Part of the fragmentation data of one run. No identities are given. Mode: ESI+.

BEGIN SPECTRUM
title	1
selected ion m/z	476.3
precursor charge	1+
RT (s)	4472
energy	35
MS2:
{459.2, 999}
{336.3, 856}
{458.4, 369}
{335.2, 241}
{416.3, 114}
{415.4, 58}
{262.2, 41}
{305.4, 33}
{244.3, 31}
END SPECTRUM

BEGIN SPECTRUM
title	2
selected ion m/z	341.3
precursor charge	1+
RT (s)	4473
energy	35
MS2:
{325.3, 999}
{324.7, 110}
{307.1, 50}
END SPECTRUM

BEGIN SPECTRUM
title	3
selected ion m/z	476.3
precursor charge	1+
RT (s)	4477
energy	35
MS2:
{459.2, 999}
{458.3, 942}
{335.3, 869}
{336.3, 751}
{415.2, 116}
{416.2, 82}
{261.2, 58}
{262.2, 46}
END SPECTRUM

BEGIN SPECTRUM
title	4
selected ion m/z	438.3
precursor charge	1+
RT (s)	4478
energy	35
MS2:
{420.2, 999}
{297.3, 534}
{419.6, 75}
{377.2, 43}
END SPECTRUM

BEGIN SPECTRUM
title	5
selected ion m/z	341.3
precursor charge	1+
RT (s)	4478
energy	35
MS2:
{325.2, 999}
{307.2, 44}
END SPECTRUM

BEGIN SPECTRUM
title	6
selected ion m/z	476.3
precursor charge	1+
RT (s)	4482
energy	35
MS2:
{458.2, 999}
{335.3, 803}
{415.3, 83}
{261.2, 55}
END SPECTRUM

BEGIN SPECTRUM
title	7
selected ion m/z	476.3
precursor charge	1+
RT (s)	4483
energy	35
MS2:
{458.3, 999}
{335.3, 822}
{459.2, 653}
{336.3, 497}
{415.2, 85}
{261.2, 57}
{416.3, 53}
END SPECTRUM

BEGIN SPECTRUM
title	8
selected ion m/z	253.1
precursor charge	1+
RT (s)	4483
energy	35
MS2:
{150.9, 999}
{152.0, 958}
{236.1, 631}
{253.0, 413}
{176.0, 247}
{239.2, 246}
{226.2, 231}
{210.0, 206}
{206.1, 170}
{128.9, 119}
{218.2, 111}
{208.1, 101}
{129.9, 83}
{162.0, 72}
END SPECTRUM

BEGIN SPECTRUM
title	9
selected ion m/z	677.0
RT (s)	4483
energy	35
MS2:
{658.5, 999}
{619.4, 336}
{514.3, 273}
{645.3, 273}
{511.3, 251}
{485.2, 239}
{615.4, 223}
{621.2, 218}
{515.4, 216}
{271.1, 196}
{453.4, 187}
{526.9, 181}
{491.7, 179}
{217.2, 172}
END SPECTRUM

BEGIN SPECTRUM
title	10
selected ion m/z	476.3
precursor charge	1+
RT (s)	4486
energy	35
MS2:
{458.2, 999}
{335.3, 809}
{415.1, 89}
{261.3, 41}
END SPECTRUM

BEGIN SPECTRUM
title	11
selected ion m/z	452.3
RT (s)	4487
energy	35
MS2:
{311.3, 999}
{434.3, 67}
{317.3, 45}
END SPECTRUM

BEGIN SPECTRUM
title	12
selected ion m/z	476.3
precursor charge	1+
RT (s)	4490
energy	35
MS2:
{458.2, 999}
{335.3, 705}
{415.2, 89}
{261.3, 44}
{304.3, 32}
END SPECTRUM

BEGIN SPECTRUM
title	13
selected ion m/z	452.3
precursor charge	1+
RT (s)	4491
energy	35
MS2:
{311.3, 999}
{434.3, 41}
END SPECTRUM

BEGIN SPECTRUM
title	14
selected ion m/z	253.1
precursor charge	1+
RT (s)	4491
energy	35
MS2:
{151.9, 999}
{150.9, 994}
{236.1, 973}
{208.2, 292}
{176.0, 260}
{226.0, 257}
{239.2, 246}
{206.2, 206}
{161.9, 175}
{198.0, 160}
{130.0, 153}
{129.0, 153}
{194.0, 130}
{190.3, 102}
END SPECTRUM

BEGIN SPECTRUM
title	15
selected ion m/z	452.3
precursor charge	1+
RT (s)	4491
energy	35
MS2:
{312.4, 999}
{311.4, 211}
{435.3, 119}
END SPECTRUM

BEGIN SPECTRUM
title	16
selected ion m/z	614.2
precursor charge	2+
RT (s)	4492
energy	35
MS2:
{596.4, 999}
{605.3, 275}
{578.4, 258}
{553.4, 249}
{339.2, 248}
{595.1, 245}
{586.5, 237}
{455.2, 232}
{323.1, 217}
{345.4, 197}
{309.3, 195}
{441.3, 194}
{394.3, 184}
{294.1, 172}
END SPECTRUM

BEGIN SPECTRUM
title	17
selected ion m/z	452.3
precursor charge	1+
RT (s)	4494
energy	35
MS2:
{311.3, 999}
{434.2, 48}
END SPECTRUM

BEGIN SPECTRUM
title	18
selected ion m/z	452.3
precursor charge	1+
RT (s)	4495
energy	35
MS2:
{312.3, 999}
{311.2, 152}
{435.3, 76}
END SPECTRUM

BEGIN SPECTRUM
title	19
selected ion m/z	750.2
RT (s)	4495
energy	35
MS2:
{471.2, 999}
{689.4, 813}
{432.4, 544}
{690.2, 537}
{691.2, 534}
{517.4, 534}
{646.5, 519}
{732.0, 496}
{277.4, 461}
{477.6, 435}
{722.8, 428}
{663.3, 426}
{713.4, 420}
{731.1, 403}
END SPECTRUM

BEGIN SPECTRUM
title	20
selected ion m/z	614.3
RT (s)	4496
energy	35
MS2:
{596.7, 999}
{590.6, 694}
{553.3, 609}
{604.6, 593}
{426.2, 495}
{595.7, 491}
{469.5, 424}
{578.1, 423}
{351.3, 419}
{195.3, 394}
{554.3, 383}
{597.3, 375}
{414.3, 366}
{555.4, 353}
END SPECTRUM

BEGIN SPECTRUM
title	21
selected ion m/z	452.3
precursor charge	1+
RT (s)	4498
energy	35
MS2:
{312.2, 999}
{311.2, 157}
{435.1, 70}
END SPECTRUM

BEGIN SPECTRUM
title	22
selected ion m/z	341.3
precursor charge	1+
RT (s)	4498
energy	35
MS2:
{325.2, 999}
{307.3, 42}
END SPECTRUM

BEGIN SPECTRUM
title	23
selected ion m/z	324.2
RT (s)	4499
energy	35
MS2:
{268.2, 999}
END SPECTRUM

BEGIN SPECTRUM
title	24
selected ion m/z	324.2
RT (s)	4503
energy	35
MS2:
{268.1, 999}
{212.0, 31}
END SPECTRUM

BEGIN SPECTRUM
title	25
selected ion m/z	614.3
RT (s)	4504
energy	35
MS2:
{595.6, 999}
{596.4, 781}
{452.2, 524}
{586.6, 460}
{439.3, 384}
{555.3, 381}
{597.5, 366}
{364.9, 320}
{571.1, 296}
{578.3, 279}
{515.8, 276}
{543.6, 265}
{567.6, 261}
{403.6, 260}
END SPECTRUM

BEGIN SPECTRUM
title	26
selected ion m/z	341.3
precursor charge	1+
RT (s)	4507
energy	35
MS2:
{325.2, 999}
{307.2, 38}
END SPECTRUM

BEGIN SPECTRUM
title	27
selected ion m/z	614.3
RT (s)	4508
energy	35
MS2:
{573.1, 999}
{606.0, 871}
{365.6, 756}
{271.3, 659}
{596.7, 596}
{566.2, 595}
{592.1, 588}
{468.4, 580}
{567.2, 541}
{381.2, 445}
{595.8, 434}
{570.3, 433}
{529.7, 345}
{351.2, 316}
END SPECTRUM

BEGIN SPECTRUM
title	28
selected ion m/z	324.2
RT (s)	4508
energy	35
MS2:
{268.1, 999}
END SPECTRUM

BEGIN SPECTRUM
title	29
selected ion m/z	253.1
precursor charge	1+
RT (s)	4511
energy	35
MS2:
{151.0, 999}
{236.1, 924}
{151.9, 898}
{226.1, 417}
{253.1, 394}
{206.2, 264}
{239.1, 253}
{209.9, 218}
{130.0, 179}
{208.1, 163}
{198.2, 131}
{218.1, 126}
{128.0, 117}
{176.2, 110}
END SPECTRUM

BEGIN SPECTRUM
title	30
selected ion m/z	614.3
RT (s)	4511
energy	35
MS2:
{596.1, 999}
{596.8, 444}
{265.3, 395}
{497.4, 212}
{537.6, 200}
{605.7, 198}
{565.2, 190}
{396.4, 185}
{551.2, 184}
{524.4, 182}
{568.7, 174}
{460.1, 165}
{383.5, 153}
{525.4, 147}
END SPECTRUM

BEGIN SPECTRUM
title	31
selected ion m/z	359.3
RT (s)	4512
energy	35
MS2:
{341.2, 999}
{251.3, 137}
{265.3, 91}
{271.1, 74}
{323.2, 52}
{312.8, 50}
{270.4, 34}
{317.3, 32}
END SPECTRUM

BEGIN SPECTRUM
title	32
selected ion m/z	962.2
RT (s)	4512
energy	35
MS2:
{628.2, 999}
{840.7, 990}
{943.5, 904}
{944.5, 896}
{631.3, 665}
{705.5, 599}
{903.3, 595}
{761.4, 458}
{898.6, 455}
{815.3, 438}
{802.4, 377}
{647.4, 377}
{493.4, 359}
{730.8, 353}
END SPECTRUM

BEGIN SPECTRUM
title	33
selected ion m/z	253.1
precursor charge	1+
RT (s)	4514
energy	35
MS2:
{152.0, 999}
{236.2, 973}
{151.0, 679}
{239.1, 275}
{226.1, 260}
{206.1, 258}
{210.1, 205}
{218.1, 186}
{162.1, 145}
{176.1, 142}
{208.1, 131}
{172.0, 106}
{194.2, 97}
{180.1, 88}
END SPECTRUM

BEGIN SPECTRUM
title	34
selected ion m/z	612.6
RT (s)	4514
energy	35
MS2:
{595.1, 999}
{594.1, 980}
{450.1, 559}
{597.3, 472}
{342.1, 419}
{576.2, 417}
{539.6, 352}
{481.2, 326}
{424.3, 308}
{591.7, 302}
{595.9, 300}
{566.2, 286}
{523.4, 281}
{547.7, 280}
END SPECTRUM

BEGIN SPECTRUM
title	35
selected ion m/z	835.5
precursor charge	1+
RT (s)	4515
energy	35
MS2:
{583.2, 999}
{698.1, 598}
{789.6, 525}
{439.0, 478}
{627.3, 455}
{800.8, 453}
{625.4, 439}
{319.5, 422}
{817.0, 405}
{774.4, 332}
{758.9, 283}
{558.3, 268}
{798.7, 264}
{548.5, 238}
END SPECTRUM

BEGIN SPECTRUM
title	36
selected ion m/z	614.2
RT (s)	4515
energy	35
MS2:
{596.4, 999}
{595.5, 772}
{415.0, 418}
{540.8, 359}
{553.5, 359}
{511.4, 339}
{305.0, 306}
{509.3, 290}
{425.5, 276}
{449.2, 270}
{388.4, 251}
{349.3, 231}
{597.4, 227}
{379.2, 224}
END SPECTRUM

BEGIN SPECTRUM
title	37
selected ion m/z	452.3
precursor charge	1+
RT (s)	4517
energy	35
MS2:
{311.3, 999}
{434.3, 124}
END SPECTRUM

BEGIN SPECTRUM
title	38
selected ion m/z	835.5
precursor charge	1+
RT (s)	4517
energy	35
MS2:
{817.0, 999}
{705.5, 999}
{327.4, 742}
{792.8, 711}
{317.0, 514}
{713.4, 508}
{735.6, 489}
{761.2, 421}
{326.4, 415}
{789.0, 390}
{423.3, 289}
{439.3, 277}
{355.2, 266}
{675.9, 264}
END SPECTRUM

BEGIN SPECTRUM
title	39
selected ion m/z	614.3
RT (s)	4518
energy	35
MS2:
{596.1, 999}
{568.4, 608}
{597.2, 497}
{605.1, 298}
{409.4, 293}
{369.3, 278}
{541.0, 224}
{379.4, 212}
{398.5, 182}
{570.1, 174}
{560.7, 174}
{414.0, 171}
{590.6, 170}
{576.6, 169}
END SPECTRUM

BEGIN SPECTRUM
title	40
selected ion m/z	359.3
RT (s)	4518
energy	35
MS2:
{341.2, 999}
{251.2, 86}
{323.3, 79}
{265.2, 74}
{313.3, 59}
{271.2, 51}
{209.0, 38}
{350.3, 36}
{342.1, 35}
{315.5, 31}
{285.2, 31}
{199.1, 30}
END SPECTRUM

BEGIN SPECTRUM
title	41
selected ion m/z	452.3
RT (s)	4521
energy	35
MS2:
{311.3, 999}
{434.3, 120}
{332.5, 31}
END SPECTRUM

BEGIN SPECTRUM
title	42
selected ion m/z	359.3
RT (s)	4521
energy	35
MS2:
{341.2, 999}
{251.3, 201}
{298.9, 74}
{285.2, 72}
{247.1, 71}
{323.5, 70}
{331.2, 66}
{318.0, 65}
{211.1, 57}
{268.2, 49}
{310.2, 46}
{270.3, 45}
{269.2, 43}
{271.1, 43}
END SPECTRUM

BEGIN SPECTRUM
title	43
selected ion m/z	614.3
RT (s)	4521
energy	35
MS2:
{597.0, 999}
{595.7, 764}
{555.4, 435}
{580.0, 417}
{423.6, 288}
{534.5, 269}
{482.6, 268}
{309.0, 261}
{540.5, 242}
{580.7, 236}
{505.7, 236}
{311.1, 202}
{306.3, 198}
{577.9, 184}
END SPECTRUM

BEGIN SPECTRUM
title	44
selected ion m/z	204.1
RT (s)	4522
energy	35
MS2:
{167.9, 999}
{113.9, 889}
{125.9, 461}
{186.1, 441}
{138.0, 423}
{144.0, 358}
{95.8, 291}
{155.9, 242}
{149.9, 107}
{145.0, 59}
{162.1, 54}
{127.0, 52}
{96.9, 43}
{83.9, 35}
END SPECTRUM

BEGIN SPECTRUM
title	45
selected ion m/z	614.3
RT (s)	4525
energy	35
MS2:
{596.4, 999}
{595.5, 475}
{490.7, 234}
{597.5, 229}
{430.4, 192}
{345.5, 180}
{293.3, 174}
{415.4, 167}
{512.8, 162}
{446.6, 154}
{554.6, 141}
{494.4, 133}
{606.1, 131}
{468.6, 126}
END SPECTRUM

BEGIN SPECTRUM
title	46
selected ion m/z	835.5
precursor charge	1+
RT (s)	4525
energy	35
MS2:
{788.9, 999}
{803.0, 809}
{817.3, 749}
{787.7, 577}
{713.6, 393}
{373.1, 372}
{820.2, 356}
{387.2, 323}
{771.0, 284}
{816.2, 279}
{357.4, 235}
{705.3, 226}
{760.6, 225}
{761.6, 211}
END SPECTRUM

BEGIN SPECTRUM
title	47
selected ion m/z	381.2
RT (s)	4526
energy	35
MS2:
{363.2, 999}
{364.2, 66}
{309.4, 42}
{293.3, 39}
{335.2, 33}
END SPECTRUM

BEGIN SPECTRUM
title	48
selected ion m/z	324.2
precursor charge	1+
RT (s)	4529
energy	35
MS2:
{268.1, 999}
{212.1, 35}
END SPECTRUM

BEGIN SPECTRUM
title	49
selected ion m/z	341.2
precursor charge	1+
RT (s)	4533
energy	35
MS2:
{325.2, 999}
{307.2, 39}
END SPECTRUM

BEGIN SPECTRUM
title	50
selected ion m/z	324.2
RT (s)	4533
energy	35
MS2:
{268.1, 999}
{212.1, 43}
END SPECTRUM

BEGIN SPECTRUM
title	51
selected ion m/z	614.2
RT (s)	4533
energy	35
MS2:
{596.3, 999}
{568.4, 618}
{595.2, 608}
{397.2, 340}
{394.2, 330}
{579.2, 319}
{509.4, 313}
{400.2, 304}
{472.8, 281}
{529.4, 245}
{552.1, 233}
{493.3, 224}
{325.0, 221}
{456.4, 212}
END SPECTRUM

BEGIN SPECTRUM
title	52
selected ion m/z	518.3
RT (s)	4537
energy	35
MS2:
{184.0, 999}
{500.4, 556}
END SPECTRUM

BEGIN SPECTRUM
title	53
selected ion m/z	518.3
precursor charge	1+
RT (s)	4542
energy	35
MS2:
{184.0, 999}
{500.4, 625}
END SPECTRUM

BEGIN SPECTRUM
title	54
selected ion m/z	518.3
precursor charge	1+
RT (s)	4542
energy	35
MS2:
{184.0, 999}
{501.4, 545}
{500.4, 212}
{185.1, 165}
END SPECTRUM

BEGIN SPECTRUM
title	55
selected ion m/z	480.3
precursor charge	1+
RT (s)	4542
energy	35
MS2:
{462.4, 999}
{184.0, 461}
END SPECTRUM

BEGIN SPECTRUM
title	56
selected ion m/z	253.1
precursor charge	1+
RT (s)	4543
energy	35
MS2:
{150.9, 999}
{236.1, 924}
{151.9, 830}
{226.1, 251}
{218.1, 248}
{239.1, 244}
{206.1, 235}
{210.1, 184}
{253.1, 177}
{175.9, 163}
{208.0, 152}
{194.1, 108}
{162.0, 97}
{129.9, 97}
END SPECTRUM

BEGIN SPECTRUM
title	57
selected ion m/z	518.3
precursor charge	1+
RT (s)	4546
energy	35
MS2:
{184.0, 999}
{500.4, 603}
END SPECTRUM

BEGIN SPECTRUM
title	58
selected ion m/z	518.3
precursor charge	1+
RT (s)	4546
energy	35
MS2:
{184.0, 999}
{501.4, 388}
{500.4, 355}
{185.0, 137}
END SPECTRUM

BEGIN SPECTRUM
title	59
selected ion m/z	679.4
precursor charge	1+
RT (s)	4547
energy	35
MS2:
{527.3, 999}
{633.4, 827}
{605.4, 745}
{431.1, 717}
{561.2, 699}
{642.7, 682}
{445.4, 653}
{661.2, 597}
{645.3, 525}
{401.1, 485}
{505.5, 470}
{301.4, 464}
{343.4, 461}
{469.4, 455}
END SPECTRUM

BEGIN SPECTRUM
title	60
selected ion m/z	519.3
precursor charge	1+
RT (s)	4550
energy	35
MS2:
{184.0, 999}
{501.5, 686}
{185.0, 251}
{500.6, 112}
END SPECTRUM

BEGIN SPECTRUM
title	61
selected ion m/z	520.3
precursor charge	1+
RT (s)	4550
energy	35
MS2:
{184.0, 999}
{502.4, 770}
{185.0, 344}
{186.0, 244}
{501.4, 156}
{500.4, 32}
END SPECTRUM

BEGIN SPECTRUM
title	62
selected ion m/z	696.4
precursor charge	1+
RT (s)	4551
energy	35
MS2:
{678.1, 999}
{499.2, 479}
{516.6, 457}
{564.2, 405}
{679.0, 403}
{677.4, 377}
{351.6, 338}
{412.2, 329}
{523.3, 297}
{569.5, 295}
{686.6, 292}
{355.3, 248}
{337.3, 242}
{663.8, 241}
END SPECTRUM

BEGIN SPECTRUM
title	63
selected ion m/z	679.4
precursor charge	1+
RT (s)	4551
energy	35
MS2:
{661.6, 999}
{443.4, 370}
{591.6, 325}
{660.9, 310}
{303.4, 295}
{249.0, 265}
{445.5, 232}
{549.2, 226}
{619.5, 204}
{621.4, 203}
{387.3, 197}
{646.1, 187}
{480.2, 183}
{575.6, 166}
END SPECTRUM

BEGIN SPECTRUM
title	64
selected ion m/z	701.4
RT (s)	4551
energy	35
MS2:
{539.4, 999}
{540.5, 169}
{365.2, 93}
{421.4, 59}
END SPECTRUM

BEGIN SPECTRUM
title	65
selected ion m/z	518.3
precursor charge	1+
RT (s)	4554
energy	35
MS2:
{184.0, 999}
{502.4, 648}
{185.1, 373}
{501.3, 338}
{186.1, 238}
END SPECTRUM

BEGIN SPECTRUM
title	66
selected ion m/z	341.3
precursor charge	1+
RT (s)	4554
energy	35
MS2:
{323.2, 999}
{247.3, 52}
{135.0, 38}
{305.2, 31}
{149.0, 30}
END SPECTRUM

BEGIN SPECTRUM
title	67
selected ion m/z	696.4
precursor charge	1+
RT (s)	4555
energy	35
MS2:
{678.7, 999}
{355.1, 466}
{333.2, 419}
{677.6, 286}
{572.2, 261}
{650.0, 254}
{680.7, 242}
{421.6, 204}
{499.4, 200}
{537.4, 199}
{194.7, 189}
{263.2, 182}
{661.2, 163}
{637.4, 146}
END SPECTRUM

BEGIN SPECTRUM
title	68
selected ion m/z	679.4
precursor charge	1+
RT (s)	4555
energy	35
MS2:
{647.5, 999}
{660.7, 526}
{662.6, 505}
{235.3, 451}
{566.0, 441}
{294.9, 398}
{491.4, 397}
{496.0, 392}
{377.5, 385}
{575.5, 382}
{499.3, 377}
{551.5, 376}
{649.9, 371}
{661.3, 361}
END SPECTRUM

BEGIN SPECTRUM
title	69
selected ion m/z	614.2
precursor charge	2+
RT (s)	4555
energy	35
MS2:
{596.4, 999}
{568.0, 363}
{572.4, 350}
{423.3, 304}
{540.5, 280}
{308.0, 263}
{551.6, 236}
{577.5, 235}
{605.4, 213}
{533.7, 211}
{183.1, 196}
{483.2, 194}
{307.2, 184}
{282.9, 177}
END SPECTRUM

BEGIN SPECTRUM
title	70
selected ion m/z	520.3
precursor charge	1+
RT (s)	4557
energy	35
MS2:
{184.0, 999}
{502.4, 548}
{501.3, 516}
{185.0, 372}
{186.1, 160}
END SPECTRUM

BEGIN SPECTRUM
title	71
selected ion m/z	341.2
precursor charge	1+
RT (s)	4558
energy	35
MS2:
{325.2, 999}
{307.3, 40}
END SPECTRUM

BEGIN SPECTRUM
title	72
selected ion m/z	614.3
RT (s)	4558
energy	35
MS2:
{596.2, 999}
{556.3, 364}
{419.4, 362}
{597.3, 346}
{579.4, 310}
{595.2, 282}
{355.7, 245}
{540.5, 244}
{543.3, 243}
{283.3, 243}
{553.3, 238}
{584.7, 236}
{572.5, 231}
{569.8, 211}
END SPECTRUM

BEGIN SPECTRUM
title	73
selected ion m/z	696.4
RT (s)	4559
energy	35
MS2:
{678.5, 999}
{661.2, 842}
{651.9, 719}
{515.9, 407}
{606.7, 390}
{575.5, 323}
{538.1, 298}
{451.7, 293}
{595.7, 287}
{679.3, 282}
{324.7, 264}
{545.5, 255}
{291.2, 251}
{312.3, 233}
END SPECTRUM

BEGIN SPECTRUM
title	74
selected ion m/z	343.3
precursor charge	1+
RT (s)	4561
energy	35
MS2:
{325.2, 999}
{307.3, 46}
END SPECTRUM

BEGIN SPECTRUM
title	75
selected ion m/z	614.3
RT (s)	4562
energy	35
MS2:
{596.0, 999}
{547.0, 303}
{306.9, 287}
{596.8, 250}
{590.9, 241}
{442.5, 184}
{309.1, 176}
{555.7, 155}
{555.0, 144}
{415.5, 143}
{540.6, 134}
{512.2, 123}
{412.5, 113}
{568.3, 112}
END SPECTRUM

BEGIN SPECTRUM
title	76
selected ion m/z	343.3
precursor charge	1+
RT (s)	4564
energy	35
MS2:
{325.2, 999}
{307.2, 39}
END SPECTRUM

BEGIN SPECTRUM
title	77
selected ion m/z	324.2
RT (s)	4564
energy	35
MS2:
{268.2, 999}
{212.1, 32}
END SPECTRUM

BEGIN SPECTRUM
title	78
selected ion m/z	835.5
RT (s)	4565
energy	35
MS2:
{705.2, 999}
{805.5, 714}
{658.4, 713}
{817.4, 671}
{548.5, 654}
{409.3, 629}
{325.3, 597}
{520.6, 522}
{457.1, 519}
{818.2, 484}
{671.3, 483}
{369.4, 439}
{775.5, 431}
{513.5, 401}
END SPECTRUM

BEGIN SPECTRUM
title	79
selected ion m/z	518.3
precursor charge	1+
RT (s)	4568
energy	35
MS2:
{184.0, 999}
{500.4, 539}
END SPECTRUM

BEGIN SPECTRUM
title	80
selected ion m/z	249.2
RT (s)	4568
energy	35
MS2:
{172.9, 999}
{114.9, 333}
{231.0, 265}
{116.9, 148}
{100.8, 66}
{174.9, 53}
{203.2, 45}
{207.0, 36}
{189.0, 35}
{193.1, 35}
END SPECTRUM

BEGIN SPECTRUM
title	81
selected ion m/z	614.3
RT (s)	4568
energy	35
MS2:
{595.5, 999}
{592.6, 468}
{570.1, 378}
{584.6, 289}
{583.4, 232}
{604.8, 231}
{568.2, 199}
{552.4, 189}
{381.2, 181}
{596.3, 160}
{474.0, 155}
{532.6, 149}
{281.2, 145}
{540.9, 145}
END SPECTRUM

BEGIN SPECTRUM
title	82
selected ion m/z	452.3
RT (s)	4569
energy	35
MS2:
{434.2, 999}
{311.3, 655}
{184.1, 155}
{332.4, 99}
{280.3, 45}
{416.4, 42}
{391.3, 38}
END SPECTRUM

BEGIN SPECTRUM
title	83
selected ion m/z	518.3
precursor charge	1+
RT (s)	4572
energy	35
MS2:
{184.0, 999}
{500.5, 593}
END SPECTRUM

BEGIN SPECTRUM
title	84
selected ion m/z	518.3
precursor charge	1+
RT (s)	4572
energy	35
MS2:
{184.0, 999}
{501.4, 561}
{500.4, 250}
{185.1, 206}
END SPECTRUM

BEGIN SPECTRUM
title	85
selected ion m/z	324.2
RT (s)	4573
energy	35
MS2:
{268.1, 999}
{212.1, 43}
END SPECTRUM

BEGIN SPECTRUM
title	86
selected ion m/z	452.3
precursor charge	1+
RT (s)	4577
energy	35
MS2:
{434.3, 999}
{311.3, 748}
{391.1, 51}
END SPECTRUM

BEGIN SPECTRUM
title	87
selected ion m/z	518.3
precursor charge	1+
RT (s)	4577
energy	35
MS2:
{184.0, 999}
{500.4, 621}
END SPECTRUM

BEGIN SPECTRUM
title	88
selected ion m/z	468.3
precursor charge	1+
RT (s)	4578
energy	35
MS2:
{450.4, 999}
{184.1, 349}
END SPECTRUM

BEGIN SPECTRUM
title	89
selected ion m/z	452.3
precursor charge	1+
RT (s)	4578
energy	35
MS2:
{435.3, 999}
{312.4, 582}
{311.3, 91}
END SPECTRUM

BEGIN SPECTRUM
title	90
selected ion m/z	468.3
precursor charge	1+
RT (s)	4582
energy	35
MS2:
{450.4, 999}
{184.0, 342}
END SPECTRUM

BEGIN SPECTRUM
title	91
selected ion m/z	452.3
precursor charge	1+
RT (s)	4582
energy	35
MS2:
{435.1, 999}
{312.3, 687}
{311.2, 147}
{392.2, 54}
{281.4, 39}
{393.2, 37}
{417.3, 33}
END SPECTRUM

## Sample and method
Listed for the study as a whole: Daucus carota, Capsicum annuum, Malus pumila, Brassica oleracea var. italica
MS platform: LTQ-FT (Thermo Fisher Scientific)
Run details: isolate: KDRI2022_SE62_KP010; organism: Citrus unshiu; tissue: peeled fruit
Data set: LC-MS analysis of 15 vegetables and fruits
